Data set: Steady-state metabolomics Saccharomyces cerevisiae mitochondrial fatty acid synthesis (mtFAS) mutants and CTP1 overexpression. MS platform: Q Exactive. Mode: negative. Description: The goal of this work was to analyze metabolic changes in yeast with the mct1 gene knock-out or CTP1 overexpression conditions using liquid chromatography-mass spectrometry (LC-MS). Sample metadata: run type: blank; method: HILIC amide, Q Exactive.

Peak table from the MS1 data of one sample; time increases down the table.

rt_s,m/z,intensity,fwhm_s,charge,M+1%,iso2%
469,111.000,2.3e6,3,-,-,-
469,99.926,1.2e6,5,-,-,-
469,180.990,1.0e6,4,-,-,-
469,248.973,9.7e5,3,-,-,-
469,174.983,9.5e5,3,-,-,-
469,230.986,6.9e5,3,-,-,-
469,201.982,6.4e5,2,-,-,-
469,203.940,7.5e5,2,-,-,-
470,114.937,1.5e6,6,-,-,-
470,100.004,1.3e6,4,-,-,-
471,508.241,1.2e6,4,-,-,-
471,95.917,1.0e6,1,-,-,-
471,83.025,2.2e6,2,1,4,-
472,194.974,1.6e6,1,-,-,-
472,275.011,8.7e5,1,-,-,-
472,196.972,6.9e5,1,-,-,-
472,182.989,9.8e5,1,-,-,-
472,144.924,8.9e5,1,-,-,-
473,146.939,1.6e6,5,-,-,-
473,143.939,6.4e5,5,-,-,-
474,203.940,2.0e6,1,1,8,65
474,116.929,1.7e6,3,-,-,-
476,100.934,1.7e6,3,-,-,-
478,202.989,8.9e5,11,-,-,-
478,116.921,7.6e5,6,-,-,-
478,111.000,1.9e6,4,-,-,-
478,201.982,7.6e5,4,-,-,-
479,203.940,2.0e6,2,-,-,-
479,205.937,1.2e6,3,-,-,-
480,109.041,2.5e6,3,-,-,-
480,83.025,2.1e6,3,-,-,-
480,146.939,2.0e6,3,-,-,-
480,132.057,1.6e6,4,1,7,-
480,110.036,1.5e6,2,-,-,-
480,120.057,1.4e6,4,1,6,-
480,91.030,1.3e6,2,-,-,-
480,130.041,1.3e6,3,1,9,-
480,145.052,1.1e6,2,-,-,-
480,194.974,1.1e6,3,-,-,-
480,102.949,1.0e6,3,-,-,-
480,190.929,9.7e5,3,-,-,-
480,114.937,9.5e5,6,-,-,-
480,107.037,9.0e5,4,-,-,-
480,118.041,8.4e5,4,-,-,-
480,148.052,8.2e5,6,-,-,-
480,131.037,8.1e5,2,-,-,-
480,157.052,7.9e5,4,1,7,-
480,134.036,7.8e5,6,-,-,-
480,171.068,7.6e5,4,-,-,-
480,121.052,7.5e5,5,-,-,-
480,122.036,7.3e5,5,-,-,-
480,136.052,7.3e5,4,-,-,-
480,124.052,6.8e5,5,-,-,-
480,159.068,6.5e5,2,-,-,-
480,133.052,6.4e5,6,-,-,-
480,147.068,6.3e5,4,-,-,-
480,143.939,6.3e5,2,1,18,-
480,107.025,5.9e5,4,-,-,-
480,481.242,2.2e6,5,1,24,-
480,448.178,7.3e5,6,1,22,-
481,123.902,1.8e6,5,-,-,-
481,132.868,1.4e6,4,-,-,-
481,182.989,7.9e5,3,-,-,-
481,134.865,7.6e5,1,-,-,-
481,144.924,6.6e5,2,-,-,-
483,95.917,8.4e5,3,-,-,-
483,446.181,2.4e6,6,-,-,-
483,579.279,1.3e6,3,1,27,-
483,552.279,1.0e6,6,-,-,-
483,455.215,8.9e5,6,-,-,-
484,132.868,1.4e6,2,-,-,-
484,203.940,7.8e5,2,-,-,-
484,134.865,6.8e5,2,-,-,-
484,473.200,6.6e5,6,-,-,-
484,116.929,2.8e6,14,-,-,-
484,116.921,9.1e5,6,-,-,-
484,130.993,6.3e5,6,-,-,-
485,100.934,3.1e6,6,-,-,-
485,119.035,1.5e6,5,1,4,-
485,456.210,1.5e6,12,-,-,-
485,201.981,1.1e6,5,-,-,-
485,220.991,8.1e5,7,-,-,-
485,132.067,7.1e5,15,-,-,-
485,135.971,5.8e5,6,-,-,-
487,203.940,8.6e5,3,-,-,-
487,174.983,8.1e5,5,-,-,-
487,248.973,8.0e5,5,-,-,-
487,454.231,6.6e5,6,-,-,-
488,95.917,1.7e6,3,-,-,-
488,316.948,8.3e5,3,-,-,-
489,110.036,2.5e6,2,1,4,-
489,91.030,2.4e6,2,-,-,-
489,171.068,2.3e6,2,1,7,-
489,157.052,2.2e6,2,1,6,-
489,131.037,2.1e6,2,1,7,-
489,118.041,1.8e6,2,1,7,-
489,159.068,1.7e6,2,1,8,-
489,147.068,1.4e6,2,1,6,-
489,105.046,1.2e6,2,-,-,-
489,124.052,1.2e6,2,-,-,-
489,116.026,1.2e6,2,-,-,-
489,144.057,1.2e6,2,-,-,-
489,186.079,9.9e5,2,-,-,-
489,123.057,8.9e5,2,-,-,-
489,198.079,8.9e5,2,-,-,-
489,89.015,8.4e5,2,-,-,-
489,162.068,8.3e5,2,-,-,-
489,82.030,8.0e5,2,-,-,-
489,133.041,7.8e5,2,-,-,-
489,172.063,7.7e5,2,-,-,-
489,93.010,7.4e5,3,-,-,-
489,119.025,7.4e5,2,-,-,-
489,187.063,7.3e5,2,-,-,-
489,210.079,6.0e5,2,-,-,-
489,185.083,6.0e5,2,-,-,-
489,146.036,5.8e5,2,-,-,-
489,145.052,2.4e6,2,1,9,11
489,92.026,1.9e6,2,-,-,-
489,121.052,1.8e6,2,1,5,-
489,148.052,1.8e6,2,1,8,-
489,134.036,1.7e6,2,1,7,-
489,133.052,1.6e6,2,-,-,-
489,107.037,1.5e6,2,-,-,-
489,146.939,1.4e6,2,-,-,-
489,163.063,1.4e6,2,1,8,11
489,136.052,1.3e6,2,-,-,-
489,114.937,1.2e6,2,-,-,-
489,122.036,1.1e6,2,-,-,-
489,175.063,9.3e5,2,-,-,-
489,146.073,8.7e5,2,-,-,-
489,121.041,8.1e5,2,-,-,-
489,190.929,7.7e5,2,-,-,-
489,102.949,7.0e5,2,-,-,-
489,189.078,6.7e5,2,-,-,-
489,149.047,6.5e5,2,-,-,-
489,173.083,6.4e5,2,-,-,-
489,183.068,6.2e5,2,-,-,-
489,160.052,6.2e5,2,-,-,-
489,134.073,6.2e5,2,-,-,-
489,83.025,3.2e6,2,1,3,-
489,194.974,2.4e6,2,1,8,46
489,150.067,9.9e5,2,-,-,-
489,107.025,8.2e5,2,-,-,-
489,191.058,6.5e5,2,-,-,-
489,125.036,6.3e5,2,-,-,-
489,177.078,6.0e5,2,-,-,-
490,481.242,2.6e6,1,-,-,-
490,579.279,1.2e6,2,-,-,-
490,446.181,1.1e6,1,-,-,-
490,99.926,7.4e5,1,-,-,-
490,384.178,6.5e5,2,-,-,-
490,478.192,5.9e5,2,-,-,-
490,116.935,5.8e5,3,-,-,-
490,275.011,1.4e6,2,-,-,-
490,114.937,1.1e6,1,-,-,-
490,277.009,6.1e5,2,-,-,-
491,95.917,1.8e6,1,-,-,-
491,83.025,1.5e6,2,-,-,-
492,119.035,1.1e6,4,-,-,-
492,132.067,6.5e5,4,-,-,-
492,144.924,5.9e5,3,-,-,-
492,182.989,7.4e5,3,-,-,-
494,116.929,2.4e6,6,-,-,-
494,248.960,1.3e6,3,-,-,-
494,111.000,1.2e6,3,-,-,-
494,201.981,9.0e5,4,-,-,-
494,316.948,8.6e5,3,-,-,-
494,248.973,6.8e5,3,-,-,-
494,456.209,1.1e6,6,1,22,-
494,99.926,8.8e5,3,-,-,-
494,482.245,7.3e5,3,-,-,-
495,194.974,2.9e6,1,1,6,40
495,114.937,1.4e6,2,-,-,-
495,275.011,1.4e6,1,-,-,-
495,203.940,7.6e5,1,-,-,-
495,130.932,7.1e5,3,-,-,-
495,102.949,6.4e5,2,-,-,-
495,116.935,6.1e5,2,-,-,-
495,277.009,6.0e5,2,-,-,-
496,146.939,1.4e6,2,-,-,-
496,190.929,7.2e5,2,-,-,-
496,102.949,6.7e5,2,-,-,-
497,114.020,1.2e6,15,1,6,-
497,114.937,1.1e6,8,-,-,-
497,182.989,6.8e5,1,-,-,-
497,144.924,6.8e5,1,-,-,-
498,95.917,1.4e6,2,-,-,-
499,132.924,5.9e5,2,-,-,-
499,146.939,1.2e6,2,-,-,-
499,102.949,5.9e5,2,-,-,-
500,144.924,6.1e5,3,-,-,-
501,116.929,2.8e6,3,-,-,-
501,99.926,9.6e5,3,-,-,-
501,248.973,8.5e5,2,-,-,-
501,174.983,8.4e5,3,-,-,-
501,230.986,5.8e5,5,-,-,-
501,95.917,1.5e6,2,-,-,-
501,89.015,7.2e5,3,-,-,-
501,201.981,8.7e5,3,-,-,-
501,116.921,7.5e5,3,-,-,-
502,120.057,3.2e6,6,1,7,3
502,132.057,3.2e6,4,1,8,-
502,130.041,3.1e6,4,1,7,-
502,157.052,1.8e6,4,1,10,-
502,171.068,1.8e6,4,1,10,-
502,131.037,1.7e6,4,-,-,-
502,121.052,1.6e6,5,1,6,-
502,118.041,1.5e6,4,1,6,-
502,159.068,1.4e6,4,-,-,-
502,133.052,1.4e6,5,-,-,-
502,147.068,1.2e6,5,-,-,-
502,144.057,1.1e6,4,-,-,-
502,105.046,1.1e6,7,-,-,-
502,116.026,9.0e5,5,-,-,-
502,186.079,7.7e5,5,-,-,-
502,198.079,7.1e5,4,-,-,-
502,146.073,7.0e5,4,-,-,-
502,172.063,7.0e5,4,-,-,-
502,173.083,6.7e5,4,-,-,-
502,189.078,6.2e5,6,-,-,-
502,145.052,2.1e6,4,1,7,-
502,148.052,1.5e6,4,-,-,-
502,134.036,1.4e6,10,1,7,7
502,163.063,1.2e6,10,-,-,-
502,175.063,8.5e5,10,-,-,-
502,121.041,6.8e5,9,-,-,-
502,160.052,6.0e5,9,-,-,-
502,191.058,6.0e5,5,-,-,-
502,100.934,2.4e6,2,-,-,-
502,111.000,1.6e6,1,-,-,-
502,220.991,7.4e5,3,1,18,-
502,180.990,7.3e5,3,-,-,-
503,122.036,1.1e6,9,-,-,-
503,82.030,6.0e5,3,-,-,-
503,275.011,6.9e5,1,-,-,-
503,446.181,1.2e6,2,1,18,31
503,455.215,1.0e6,3,-,-,-
503,552.279,1.0e6,3,1,26,-
504,110.036,2.7e6,4,1,4,-
504,91.030,2.2e6,4,-,-,-
504,136.052,1.4e6,4,-,-,-
504,107.037,1.4e6,9,-,-,-
504,124.052,1.3e6,4,-,-,-
504,95.025,1.3e6,6,-,-,-
504,150.068,1.0e6,4,-,-,-
504,123.057,9.4e5,4,-,-,-
504,107.025,9.2e5,4,-,-,-
504,82.030,8.5e5,1,-,-,-
504,162.068,7.8e5,7,-,-,-
504,149.047,6.5e5,9,-,-,-
504,96.057,6.1e5,1,-,-,-
504,125.036,6.0e5,9,-,-,-
504,82.041,6.0e5,6,-,-,-
506,109.041,2.6e6,4,-,-,-
506,83.025,2.4e6,2,-,-,-
506,194.974,1.4e6,2,-,-,-
506,190.929,6.8e5,2,-,-,-
507,116.929,2.9e6,2,-,-,-
507,100.934,2.6e6,2,-,-,-
507,182.989,5.8e5,1,-,-,-
508,83.025,1.9e6,3,-,-,-
508,455.215,9.6e5,4,-,-,-
509,114.937,8.6e5,6,-,-,-
509,95.917,5.9e5,2,-,-,-
510,194.974,1.3e6,1,-,-,-
510,275.011,6.3e5,2,-,-,-
510,203.940,6.0e5,2,-,-,-
510,182.989,8.7e5,2,-,-,-
510,144.924,8.3e5,2,-,-,-
510,132.924,7.8e5,1,-,-,-
510,158.976,6.0e5,2,-,-,-
512,116.929,2.7e6,4,-,-,-
512,111.000,1.5e6,3,-,-,-
512,99.926,1.1e6,4,-,-,-
512,130.993,5.9e5,3,-,-,-
512,248.973,1.2e6,3,-,-,-
512,456.209,8.7e5,8,-,-,-
512,180.990,7.7e5,3,-,-,-
512,446.181,1.2e6,5,1,27,-
514,116.929,2.7e6,2,-,-,-
514,132.868,9.2e5,1,-,-,-
514,146.939,8.8e5,3,-,-,-
514,203.940,7.4e5,1,-,-,-
515,109.041,1.5e6,17,1,6,-
516,116.929,1.9e6,3,-,-,-
516,110.036,9.1e5,3,-,-,-
517,123.902,1.3e6,4,-,-,-
517,203.940,7.3e5,1,-,-,-
517,182.989,6.8e5,2,-,-,-
517,144.924,6.0e5,3,-,-,-
517,132.924,6.9e5,3,-,-,-
526,579.279,1.3e6,58,-,-,-
526,132.067,7.7e5,61,-,-,-
526,481.242,2.9e6,58,-,-,-
526,119.035,1.4e6,58,-,-,-
529,454.231,7.9e5,53,-,-,-
529,482.245,7.4e5,58,-,-,-
539,116.929,2.5e6,59,-,-,-
540,552.279,1.0e6,58,-,-,-
558,111.000,9.8e5,8,-,-,-
565,180.973,8.3e5,58,-,-,-
566,111.000,1.2e6,6,-,-,-
568,111.000,1.2e6,1,-,-,-
569,100.934,3.2e6,3,-,-,-
570,201.981,1.6e6,58,-,-,-
573,111.000,1.4e6,5,-,-,-
573,100.934,3.2e6,3,-,-,-
573,220.991,1.4e6,58,-,-,-
573,217.997,7.5e5,57,1,6,-
573,174.983,1.5e6,19,-,-,-
575,116.921,1.1e6,58,-,-,-
575,174.956,7.6e5,58,-,-,-
576,248.960,2.3e6,58,-,-,-
576,316.948,1.6e6,58,-,-,-
576,384.935,6.9e5,58,-,-,-
577,83.025,7.0e5,1,-,-,-
579,190.929,1.2e6,2,-,-,-
579,132.057,1.0e6,2,-,-,-
579,114.937,7.6e5,1,-,-,-
579,145.052,6.7e5,2,-,-,-
579,194.974,1.4e6,2,1,8,45
579,275.011,9.3e5,2,1,9,49
579,120.057,8.8e5,2,-,-,-
579,130.041,7.8e5,2,-,-,-
579,132.868,7.5e5,7,-,-,-
579,481.242,1.8e6,2,1,19,-
579,111.000,1.8e6,3,1,5,3
579,248.961,1.6e6,2,-,-,-
579,174.983,1.5e6,3,-,-,-
579,100.934,1.3e6,2,-,-,-
579,123.902,1.2e6,6,-,-,-
579,316.948,1.1e6,2,-,-,-
579,116.929,1.0e6,3,-,-,-
579,110.036,1.0e6,2,-,-,-
579,203.940,9.3e5,2,1,13,63
579,248.973,8.5e5,3,-,-,-
579,130.932,6.5e5,2,-,-,-
579,220.992,5.9e5,4,-,-,-
579,201.982,5.9e5,4,-,-,-
580,146.939,1.5e6,2,-,-,-
580,114.020,7.3e5,6,-,-,-
580,100.004,7.2e5,6,-,-,-
582,180.973,8.1e5,4,-,-,-
582,384.935,5.8e5,4,-,-,-
582,248.960,1.9e6,4,1,5,-
582,190.929,1.2e6,3,-,-,-
582,102.949,7.4e5,3,-,-,-
583,205.937,6.4e5,4,-,-,-
583,194.974,1.7e6,3,1,6,49
583,109.041,1.6e6,2,1,6,-
583,481.242,1.5e6,4,1,25,5
583,83.025,1.3e6,2,-,-,-
583,132.057,1.3e6,3,1,9,-
583,316.948,1.3e6,4,-,-,-
583,110.036,1.2e6,2,-,-,-
583,130.041,1.1e6,3,-,-,-
583,120.057,1.1e6,2,-,-,-
583,145.052,9.0e5,2,-,-,-
583,91.030,8.2e5,2,-,-,-
583,92.026,7.9e5,3,-,-,-
583,148.052,7.0e5,3,-,-,-
583,171.068,6.7e5,3,1,10,-
583,107.037,6.3e5,3,-,-,-
583,157.052,6.3e5,3,1,8,-
583,131.037,6.2e5,4,-,-,-
583,121.052,6.1e5,3,-,-,-
583,118.041,6.1e5,2,-,-,-
583,134.036,6.0e5,3,-,-,-
583,159.068,6.0e5,3,-,-,-
584,115.921,2.6e6,1,-,-,-
584,275.011,1.4e6,3,1,14,-
584,110.036,1.3e6,1,-,-,-
584,203.940,1.2e6,4,-,-,-
585,83.025,1.1e6,1,1,4,-
585,100.004,5.9e5,1,-,-,-
586,83.025,7.8e5,1,-,-,-
587,109.041,1.6e6,7,-,-,-
587,91.030,8.4e5,3,-,-,-
587,114.937,5.9e5,2,-,-,-
587,120.057,1.3e6,3,-,-,-
587,130.041,1.2e6,2,-,-,-
587,110.036,1.1e6,7,1,5,-
587,171.068,7.9e5,3,1,7,-
587,134.036,7.1e5,7,-,-,-
587,118.041,6.8e5,3,-,-,-
589,115.921,3.2e6,2,-,-,-
589,111.000,1.1e6,2,-,-,-
589,248.973,5.8e5,2,-,-,-
589,130.931,6.3e5,2,-,-,-
589,83.025,1.3e6,7,-,-,-
591,100.934,1.7e6,2,-,-,-
592,111.000,1.3e6,3,-,-,-
592,174.983,1.1e6,4,-,-,-
592,114.937,8.3e5,1,-,-,-
592,180.990,5.8e5,4,-,-,-
592,116.929,1.1e6,5,-,-,-
592,384.935,7.9e5,4,1,7,-
592,130.932,7.2e5,3,-,-,-
592,248.961,2.5e6,4,-,-,-
592,481.242,1.8e6,2,1,25,-
